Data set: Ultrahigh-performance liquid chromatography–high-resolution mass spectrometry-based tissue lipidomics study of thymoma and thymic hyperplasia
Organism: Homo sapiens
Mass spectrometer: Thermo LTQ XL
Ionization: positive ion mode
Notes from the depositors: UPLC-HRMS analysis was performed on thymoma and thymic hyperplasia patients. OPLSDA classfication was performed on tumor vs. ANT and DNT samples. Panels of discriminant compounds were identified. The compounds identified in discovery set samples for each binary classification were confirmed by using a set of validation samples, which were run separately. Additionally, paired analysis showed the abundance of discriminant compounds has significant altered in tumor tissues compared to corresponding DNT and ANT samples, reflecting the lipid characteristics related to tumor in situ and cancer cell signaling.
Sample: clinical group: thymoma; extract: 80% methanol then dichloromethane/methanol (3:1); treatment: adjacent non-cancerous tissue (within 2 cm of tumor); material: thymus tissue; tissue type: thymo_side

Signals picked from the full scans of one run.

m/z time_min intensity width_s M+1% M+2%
105.042 1.18 8.0e4 8 - -
623.529 1.18 5.3e4 9 42 -
567.419 1.18 1.2e4 8 - -
715.670 1.18 1.0e4 5 46 -
785.503 1.18 8.4e3 8 - -
799.916 1.18 8.3e3 21 - -
452.312 1.18 8.2e3 9 - -
963.639 1.20 3.2e4 6 53 -
863.794 1.20 2.4e4 6 105 -
549.408 1.20 2.0e4 12 - -
1005.687 1.20 1.8e4 6 47 -
582.523 1.20 1.6e4 6 85 -
667.597 1.20 1.4e4 7 50 -
424.282 1.20 1.4e4 10 - -
438.240 1.20 1.3e4 8 - -
813.498 1.20 1.1e4 11 - -
788.543 1.20 9.7e3 10 64 -
338.330 1.20 9.7e3 9 - -
140.889 1.20 9.0e3 8 - -
209.154 1.20 8.7e3 8 - -
227.212 1.20 8.3e3 8 - -
902.774 1.20 7.5e3 9 - -
647.503 1.21 7.0e4 8 28 9
917.784 1.21 3.5e4 7 69 28
928.774 1.21 3.3e4 8 57 -
723.159 1.21 2.5e4 6 101 -
198.113 1.21 2.3e4 10 - -
918.745 1.21 2.3e4 8 60 32
912.796 1.21 2.1e4 10 81 -
563.595 1.21 1.5e4 7 42 -
563.506 1.21 1.3e4 11 - -
282.264 1.21 1.3e4 10 - -
651.524 1.21 1.2e4 7 57 -
273.494 1.21 8.8e3 10 - -
350.253 1.21 8.4e3 15 - -
767.696 1.21 7.8e3 8 - -
563.565 1.23 5.0e4 7 - -
344.262 1.23 4.0e4 6 15 -
688.368 1.23 4.0e4 6 51 -
566.559 1.23 2.5e4 8 - -
